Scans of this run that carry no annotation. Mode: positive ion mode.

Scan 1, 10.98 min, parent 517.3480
137.057	33
163.074	55
189.035	28
245.077	36
280.196	36
398.231	100
436.145	29
476.303	41
503.022	29
517.349	91

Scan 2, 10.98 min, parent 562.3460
109.106	59
172.066	100
201.115	32
293.200	32
329.115	32
370.928	32
383.184	36
420.295	32
470.115	36
545.321	33

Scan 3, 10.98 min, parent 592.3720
125.038	48
213.094	81
329.053	56
386.963	50
481.736	52
510.327	56
546.327	100
548.340	74
556.494	44
563.412	48

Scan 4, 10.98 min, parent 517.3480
189.040	89
197.123	70
272.157	62
339.181	62
390.300	57
392.136	49
395.142	53
396.120	51
444.394	100
457.308	60

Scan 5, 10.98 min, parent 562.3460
111.044	100
278.163	42
385.270	60
413.305	81
416.874	44
439.802	46
439.817	72
467.047	79
518.369	79
533.365	70

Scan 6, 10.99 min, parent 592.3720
106.965	60
121.105	46
260.211	100
325.898	60
385.180	73
408.270	50
510.822	56
511.109	60
548.165	63
549.667	48

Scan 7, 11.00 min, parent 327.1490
197.042	32
198.051	23
211.055	31
211.065	15
225.071	62
226.082	22
239.091	32
239.099	17
310.175	100
311.183	26

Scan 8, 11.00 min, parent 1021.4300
376.152	7
556.205	7
643.258	6
753.938	9
781.733	7
901.395	8
914.735	10
918.717	6
939.962	6
1021.430	100

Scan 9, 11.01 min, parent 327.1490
55.020	10
117.963	11
207.128	27
211.062	63
212.064	26
225.072	53
226.082	25
239.090	37
310.180	100
311.182	21

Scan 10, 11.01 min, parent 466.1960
188.158	6
224.945	41
224.952	18
225.960	6
384.277	13
385.174	94
386.185	7
403.315	4
422.233	100
423.235	31

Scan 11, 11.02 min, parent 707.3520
80.957	52
294.998	48
341.161	39
403.151	100
452.079	36
460.298	43
491.301	46
518.824	64
538.075	43
558.992	39

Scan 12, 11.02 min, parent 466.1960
224.116	8
224.946	35
319.064	6
361.246	4
385.174	45
385.199	10
422.231	100
422.244	30
423.243	37
425.249	5

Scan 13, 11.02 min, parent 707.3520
209.136	2
274.135	2
325.133	2
368.965	2
414.092	2
541.418	2
588.409	2
632.462	2
633.412	3
707.359	100

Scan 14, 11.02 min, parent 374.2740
73.048	21
74.052	9
109.105	6
135.121	9
266.994	9
267.009	17
268.002	100
268.997	72
334.188	8
356.073	20

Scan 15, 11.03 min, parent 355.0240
133.113	26
137.058	16
164.870	18
210.882	14
213.041	19
234.166	17
250.971	17
254.864	23
267.002	100
267.999	23

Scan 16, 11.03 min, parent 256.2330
58.072	36
102.089	70
116.108	100
116.117	84
144.144	30
175.063	26
183.065	28
211.107	27
213.081	33
229.097	37

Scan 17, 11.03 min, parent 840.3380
423.111	2
604.972	2
638.402	2
711.272	2
711.793	7
754.302	5
755.296	3
795.433	3
824.398	2
840.337	100

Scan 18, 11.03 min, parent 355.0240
128.969	8
137.061	11
164.871	9
164.881	19
171.107	13
237.123	23
254.870	11
266.998	100
283.134	15
284.305	14

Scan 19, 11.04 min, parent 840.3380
302.863	2
531.951	2
668.246	2
711.758	2
758.699	3
780.532	2
797.311	5
798.840	5
824.005	2
840.336	100

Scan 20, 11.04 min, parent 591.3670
139.090	90
177.161	75
231.162	51
261.207	49
265.999	36
301.930	52
391.287	51
425.265	100
476.769	38
557.325	39

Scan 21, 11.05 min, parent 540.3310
97.071	54
165.055	37
214.913	72
223.034	48
244.170	100
309.190	37
369.086	53
370.228	40
416.217	54
441.797	41

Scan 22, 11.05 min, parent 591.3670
114.090	47
185.118	37
199.915	39
202.129	58
254.143	39
292.047	44
334.143	46
349.175	59
508.204	54
560.823	100

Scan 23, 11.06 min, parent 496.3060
184.131	41
235.112	47
254.827	56
259.172	44
319.003	47
333.122	46
339.199	49
392.955	53
455.250	100
462.370	56

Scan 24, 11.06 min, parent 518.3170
123.116	100
389.254	52
397.139	57
429.368	45
437.129	42
438.123	51
446.394	69
459.296	49
477.269	39
500.326	39

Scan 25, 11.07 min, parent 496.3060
130.087	34
294.123	35
327.229	42
377.132	57
395.268	95
416.217	35
423.511	100
434.314	38
456.245	38
468.289	39

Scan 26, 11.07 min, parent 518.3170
291.188	70
352.193	48
383.364	36
417.368	75
438.152	69
446.394	100
455.701	34
461.344	34
477.317	64
479.257	36

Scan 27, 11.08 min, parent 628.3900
143.088	93
225.875	52
273.084	89
406.343	100
445.193	75
582.390	59
588.136	70
588.374	93
609.340	98
618.372	68

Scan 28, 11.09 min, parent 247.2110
79.055	22
81.074	22
93.072	48
107.084	30
121.101	32
124.086	100
135.117	31
148.084	37
148.091	16
207.030	20

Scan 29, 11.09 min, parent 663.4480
141.128	54
193.163	54
208.107	44
255.026	100
372.355	48
549.328	48
580.990	42
605.887	58
611.340	68
617.209	90

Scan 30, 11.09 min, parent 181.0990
57.934	12
84.084	3
95.975	7
98.960	100
98.967	70
99.973	4
138.017	4
152.066	5
164.090	4
165.069	4

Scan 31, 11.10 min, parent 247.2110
79.054	49
93.072	38
95.087	42
107.091	52
121.096	25
121.104	30
124.089	100
148.087	26
149.132	31
207.037	57

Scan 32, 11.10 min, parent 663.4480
317.159	57
342.219	59
346.266	65
385.216	92
448.785	65
544.312	100
547.157	65
586.338	59
594.296	62
620.927	68

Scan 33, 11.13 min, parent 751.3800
177.028	4
281.085	3
479.924	4
535.803	3
618.356	4
634.775	4
670.993	3
723.476	3
749.471	3
751.389	100

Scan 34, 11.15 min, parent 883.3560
238.873	2
711.790	5
712.262	2
754.275	2
819.611	2
824.497	5
836.259	4
840.351	7
841.359	2
883.357	100

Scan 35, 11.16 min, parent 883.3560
595.967	3
636.307	2
668.393	3
721.932	3
757.196	2
769.716	2
776.862	3
838.708	4
842.966	2
883.357	100

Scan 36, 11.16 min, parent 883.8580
247.173	20
427.854	25
539.239	13
625.230	10
630.868	10
633.193	26
642.723	12
801.979	12
841.349	22
883.865	100

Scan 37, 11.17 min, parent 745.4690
399.141	6
436.872	7
460.226	7
522.518	6
584.463	6
617.296	18
630.289	7
663.416	6
705.420	6
745.475	100

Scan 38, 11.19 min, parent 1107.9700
261.143	28
588.181	75
758.424	34
768.842	29
781.603	100
804.894	46
938.880	24
1066.916	25
1067.972	25

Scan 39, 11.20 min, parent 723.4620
273.255	9
339.243	10
361.149	8
471.168	11
496.014	10
537.146	9
590.861	13
635.377	10
676.487	13
723.469	100

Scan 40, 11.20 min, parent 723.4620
320.161	20
389.145	15
398.212	15
407.748	12
578.138	28
611.287	14
677.147	14
697.833	13
700.920	22
723.459	100

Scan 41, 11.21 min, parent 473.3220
80.954	56
181.127	39
199.114	32
315.186	32
326.133	30
335.187	35
387.087	34
392.241	35
446.432	100
455.500	58

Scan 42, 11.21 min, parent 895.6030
237.138	4
479.717	4
511.185	6
717.358	3
727.000	3
763.412	3
770.415	3
779.505	3
878.560	3
895.603	100

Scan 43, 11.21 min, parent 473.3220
99.080	58
191.011	61
234.082	64
237.161	69
242.857	78
361.255	64
391.014	61
403.343	69
415.116	72
433.332	100

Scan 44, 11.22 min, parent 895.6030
158.027	2
452.298	5
630.259	3
713.351	3
778.540	3
838.246	2
856.266	3
878.484	2
880.995	3
895.598	100

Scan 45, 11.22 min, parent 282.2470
79.056	67
83.084	95
95.086	82
97.067	76
97.104	78
107.084	62
121.106	100
135.120	82
149.134	74
163.148	58

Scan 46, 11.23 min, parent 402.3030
144.112	54
145.097	50
204.055	66
216.008	74
226.141	52
259.233	68
293.232	66
356.281	54
361.166	64
362.281	100

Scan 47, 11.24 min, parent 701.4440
89.062	7
221.133	8
271.150	7
331.159	5
503.310	8
509.488	9
514.195	6
515.218	8
672.990	5
701.450	100

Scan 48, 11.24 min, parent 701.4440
116.082	4
173.098	3
305.101	3
410.907	10
489.503	6
491.341	3
503.312	6
581.813	3
666.471	9
701.448	100

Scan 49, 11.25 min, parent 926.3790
256.182	5
483.007	4
639.082	5
693.888	4
716.999	4
840.831	7
862.639	5
880.615	5
914.365	8
926.373	100

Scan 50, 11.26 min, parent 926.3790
335.012	5
427.228	5
619.184	7
755.329	8
844.980	6
871.334	7
883.418	6
884.523	6
908.513	5
926.386	100

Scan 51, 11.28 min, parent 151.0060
58.067	5
69.995	100
83.940	4
97.954	10
97.965	8
98.967	18
103.058	4
120.053	4
124.966	53
129.970	4

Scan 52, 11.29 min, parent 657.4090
133.091	54
181.092	60
239.139	56
337.033	66
346.024	54
396.246	60
561.146	56
619.383	80
641.274	78
649.448	100

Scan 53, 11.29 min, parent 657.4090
173.098	57
196.135	100
231.211	52
265.169	100
409.012	50
446.501	43
455.994	68
617.239	45
640.512	55
650.319	73

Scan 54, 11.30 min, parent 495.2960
94.065	29
141.134	23
158.125	32
172.028	36
207.067	24
254.234	31
364.360	100
421.104	28
428.268	34
460.344	24

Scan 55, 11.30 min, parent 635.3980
107.975	89
239.105	81
302.088	97
316.778	100
383.247	68
411.256	100
415.320	78
549.711	65
618.371	92
618.590	92

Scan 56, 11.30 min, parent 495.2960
106.956	41
227.197	51
251.172	45
260.216	39
320.297	100
335.148	26
390.260	34
409.271	78
439.023	42
455.281	58

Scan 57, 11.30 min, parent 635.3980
149.022	9
314.149	9
321.204	13
418.278	9
481.138	7
514.318	8
519.364	7
550.112	13
618.391	13
635.405	100

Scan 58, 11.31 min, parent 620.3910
164.940	90
176.109	73
275.157	61
362.786	49
419.321	100
420.991	49
493.288	59
524.719	54
536.231	51
575.259	59

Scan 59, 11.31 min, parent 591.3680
277.969	49
345.230	55
362.783	62
400.265	91
531.386	49
537.550	59
551.235	87
555.490	100
563.682	68
568.349	60

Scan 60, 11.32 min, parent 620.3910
202.064	15
205.047	15
265.211	13
371.395	22
470.206	17
493.062	14
521.329	21
561.352	11
603.436	13
620.395	100

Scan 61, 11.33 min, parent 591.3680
224.141	14
235.142	15
311.184	17
322.996	11
435.784	14
507.307	21
546.398	12
547.389	12
551.275	13
591.376	100

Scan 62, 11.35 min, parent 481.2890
89.060	49
149.049	42
177.102	45
186.088	54
195.920	40
218.199	42
414.289	100
421.289	48
422.287	40
458.297	43

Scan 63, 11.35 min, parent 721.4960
301.216	56
321.248	73
329.118	56
541.826	61
563.350	59
647.535	100
676.034	56
680.130	76
682.264	61
684.366	59

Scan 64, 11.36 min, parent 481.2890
133.094	44
156.175	53
205.035	49
318.162	68
320.152	49
369.156	37
410.212	37
421.279	44
421.298	40
441.305	100

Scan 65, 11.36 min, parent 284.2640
60.042	13
60.047	9
81.069	14
91.059	9
102.091	9
172.168	100
172.179	14
173.172	14
225.171	8
257.145	12

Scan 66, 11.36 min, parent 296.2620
102.092	5
102.098	6
151.037	4
152.068	5
152.100	5
214.218	100
215.217	14
215.227	4
222.096	4
256.267	13

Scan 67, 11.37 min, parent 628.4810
133.087	100
177.115	11
223.074	9
329.207	10
415.237	11
415.266	15
416.265	11
449.755	8
535.672	8
611.425	9

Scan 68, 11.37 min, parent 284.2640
71.087	6
81.069	6
114.094	10
158.160	6
172.172	100
173.171	10
175.084	11
220.117	5
244.145	5
267.182	7

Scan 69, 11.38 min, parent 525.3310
89.059	9
133.078	7
133.084	14
177.112	7
256.266	13
269.082	8
283.188	6
297.280	14
437.385	7
525.338	100

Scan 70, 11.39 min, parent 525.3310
89.065	53
117.090	50
177.111	51
256.259	100
284.298	36
302.938	49
357.244	42
389.140	41
442.818	68
485.315	45

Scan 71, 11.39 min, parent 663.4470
311.321	81
345.795	52
453.293	54
493.178	100
554.361	58
581.938	50
601.548	75
603.803	50
607.398	65
623.302	58

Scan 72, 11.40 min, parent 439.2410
207.069	10
253.081	5
270.090	5
281.159	8
323.181	7
327.142	100
328.146	16
376.265	8
394.275	7
399.174	6

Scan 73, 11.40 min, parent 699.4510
149.031	14
241.898	6
296.297	6
319.039	6
345.202	15
422.241	7
572.677	6
635.147	6
667.681	6
699.460	100

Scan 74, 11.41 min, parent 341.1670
225.077	50
226.081	21
226.088	27
239.090	23
253.110	16
282.143	15
301.072	12
301.084	17
324.191	100
325.194	46

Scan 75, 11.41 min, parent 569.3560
96.084	54
133.083	77
179.157	54
222.976	52
281.254	50
365.217	70
385.228	66
386.121	52
510.980	75
560.890	100

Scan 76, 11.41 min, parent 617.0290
107.970	55
151.071	76
157.103	50
173.123	98
437.256	57
450.302	79
491.089	100
526.303	88
558.753	53
563.365	67

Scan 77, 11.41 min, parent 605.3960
82.944	34
183.049	46
205.084	34
287.166	39
312.172	45
391.278	56
576.943	29
586.363	70
596.038	41
605.398	100

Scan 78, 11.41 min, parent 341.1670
211.058	23
225.074	51
226.078	14
226.087	29
239.080	14
239.092	20
267.139	18
301.077	37
324.190	100
325.188	21

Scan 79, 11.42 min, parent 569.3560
81.072	55
131.071	82
141.960	66
290.107	59
291.111	84
301.075	55
331.188	73
371.224	100
494.328	64
532.356	77

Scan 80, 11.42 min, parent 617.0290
140.106	75
368.226	58
402.833	62
416.274	56
430.303	100
447.094	54
494.209	56
562.241	60
602.679	100
617.025	70

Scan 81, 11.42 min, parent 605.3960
157.096	10
158.133	6
207.176	7
295.079	7
391.248	6
437.219	19
549.292	11
560.321	8
565.057	8
605.403	100

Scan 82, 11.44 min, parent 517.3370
238.853	17
255.220	13
274.148	13
310.073	17
343.209	12
382.153	13
472.273	17
476.127	12
477.352	12
517.341	100

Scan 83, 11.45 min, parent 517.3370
103.918	58
222.079	100
237.110	41
240.150	36
249.104	32
356.333	35
402.857	45
408.331	29
425.874	29
457.275	35

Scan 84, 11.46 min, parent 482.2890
255.086	20
293.043	20
320.174	50
370.150	20
394.245	16
401.182	18
440.265	24
441.276	100
441.305	53
441.316	18

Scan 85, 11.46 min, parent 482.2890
89.058	31
100.118	25
124.084	41
177.118	41
303.266	54
357.273	32
441.295	100
442.291	36
442.311	30
443.251	25

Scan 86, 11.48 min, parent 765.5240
280.162	85
372.223	27
439.025	41
525.355	59
597.334	37
602.546	41
605.394	100
720.293	33
725.099	26
737.367	45

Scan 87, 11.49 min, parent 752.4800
170.130	72
223.059	35
268.158	100
277.925	42
290.109	46
653.447	37
716.454	58
717.237	54
734.421	44
740.931	39

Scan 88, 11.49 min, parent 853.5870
96.919	4
140.069	6
398.134	6
537.040	4
593.019	3
643.810	3
787.219	4
791.542	4
823.578	4
853.599	100

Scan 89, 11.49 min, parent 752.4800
337.234	3
427.247	5
428.222	6
469.071	3
508.317	3
616.966	3
627.633	3
711.321	3
738.502	3
752.489	100

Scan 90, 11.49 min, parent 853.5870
198.022	5
459.427	8
547.085	5
729.512	5
775.470	7
807.313	5
808.984	5
811.111	5
833.692	7
853.584	100

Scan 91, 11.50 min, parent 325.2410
109.100	9
116.115	14
171.105	10
279.109	9
280.211	15
284.298	100
285.099	11
285.110	17
296.228	11
308.154	10

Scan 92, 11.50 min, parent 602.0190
218.087	38
220.180	66
221.133	40
267.116	38
472.234	47
475.143	42
531.746	55
543.572	70
566.366	100
585.385	40

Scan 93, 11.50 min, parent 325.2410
126.064	17
161.101	11
186.219	10
241.027	19
258.164	8
284.296	100
285.104	46
285.290	10
285.299	17
285.310	15

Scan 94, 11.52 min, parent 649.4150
224.213	56
235.126	100
300.964	67
331.127	78
390.902	75
515.681	56
553.334	81
565.839	58
606.213	67
608.358	72

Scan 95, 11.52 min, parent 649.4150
59.052	10
93.075	8
155.140	6
219.112	6
263.752	7
268.025	8
467.796	8
553.515	6
621.544	8
649.419	100

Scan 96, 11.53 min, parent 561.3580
281.311	9
389.280	8
411.126	14
474.350	10
489.436	7
516.317	8
525.849	10
543.378	11
551.086	7
561.358	100

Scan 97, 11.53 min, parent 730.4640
148.107	4
232.907	4
301.089	9
335.197	9
481.236	5
552.519	7
554.346	4
689.262	4
691.002	6
730.469	100

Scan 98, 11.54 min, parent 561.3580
64.978	10
116.082	12
281.307	19
391.255	10
402.220	10
445.010	11
459.217	41
474.864	12
521.202	12
561.351	100

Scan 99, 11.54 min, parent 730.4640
147.102	48
283.119	38
386.202	47
509.201	80
513.207	47
575.508	45
603.616	100
621.917	78
667.305	100
672.347	42

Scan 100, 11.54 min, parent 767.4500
144.078	4
326.727	3
512.713	5
539.188	4
569.953	4
571.854	3
597.435	3
663.078	3
727.177	3
767.449	100

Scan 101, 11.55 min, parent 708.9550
244.160	100
350.200	43
368.239	22
378.759	22
533.385	25
562.985	57
591.320	23
626.960	70
631.624	31
679.409	51

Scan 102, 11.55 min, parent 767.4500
263.165	4
263.183	2
315.151	2
338.002	2
599.003	2
653.471	2
686.965	2
723.030	2
749.556	2
767.459	100

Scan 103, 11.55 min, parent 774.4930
223.997	8
260.871	6
349.117	6
454.218	9
537.303	8
657.463	6
693.820	10
733.403	5
756.471	8
774.495	100

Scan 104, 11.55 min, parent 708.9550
81.075	11
135.039	6
311.285	5
428.848	5
590.487	5
608.822	6
663.409	6
663.463	7
691.451	10
708.962	100

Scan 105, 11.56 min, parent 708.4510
112.115	82
173.886	53
369.130	47
429.240	51
439.922	67
525.368	78
534.410	51
539.284	65
647.576	100
680.755	65

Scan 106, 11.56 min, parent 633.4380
199.789	69
264.150	55
287.869	40
349.297	38
376.332	96
385.794	38
507.279	85
535.838	60
552.832	38
556.260	100

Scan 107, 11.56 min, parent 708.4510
102.103	3
323.260	4
381.052	4
387.120	4
471.777	3
541.268	5
603.399	3
650.074	4
696.512	4
708.460	100

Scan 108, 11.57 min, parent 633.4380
117.095	38
215.154	100
225.163	40
259.081	49
272.959	38
461.362	40
482.315	40
528.356	44
533.343	36
574.885	44

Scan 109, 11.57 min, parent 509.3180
177.128	32
181.087	28
197.078	66
239.240	56
274.184	47
284.931	42
294.202	28
313.278	100
367.816	37
469.349	43

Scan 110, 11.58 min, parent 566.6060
206.159	17
259.116	45
298.347	19
301.983	36
392.272	16
415.759	16
443.799	17
467.230	23
508.094	16
566.611	100

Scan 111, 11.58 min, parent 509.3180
197.081	21
198.130	13
269.141	12
280.134	12
283.169	20
352.214	11
367.177	20
385.187	14
473.325	18
509.320	100

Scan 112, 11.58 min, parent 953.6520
445.229	13
506.417	8
514.354	8
564.117	9
656.726	8
725.683	7
953.664	100

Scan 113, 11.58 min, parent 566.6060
133.110	84
259.204	59
324.290	53
378.818	53
443.815	55
523.425	63
525.261	51
525.354	73
541.054	100
560.837	51

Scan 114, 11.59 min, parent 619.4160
243.808	35
322.252	100
335.148	47
351.149	49
419.193	35
434.967	35
468.994	40
476.931	48
488.263	51
533.266	31

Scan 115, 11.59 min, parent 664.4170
240.178	34
342.222	25
396.181	25
444.438	24
468.957	39
482.811	39
583.072	26
591.408	45
603.399	43
664.423	100

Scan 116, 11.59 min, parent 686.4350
166.097	9
175.093	12
453.303	6
454.085	6
471.000	6
503.304	6
587.108	7
642.526	6
668.611	6
686.440	100

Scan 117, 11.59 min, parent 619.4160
202.998	51
254.972	73
321.196	57
356.369	100
424.942	51
545.347	51
547.166	71
550.326	61
601.007	67
602.350	61

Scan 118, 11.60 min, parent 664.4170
132.985	14
248.091	35
299.168	23
336.195	14
356.907	17
427.214	16
521.026	16
582.966	20
596.188	18
664.417	100

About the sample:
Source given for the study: cover crops
Preparation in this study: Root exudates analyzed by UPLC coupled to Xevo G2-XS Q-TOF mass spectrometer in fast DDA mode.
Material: root exudate
Data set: CoverCrop RootExudates LCMS/MS DDA
Accession: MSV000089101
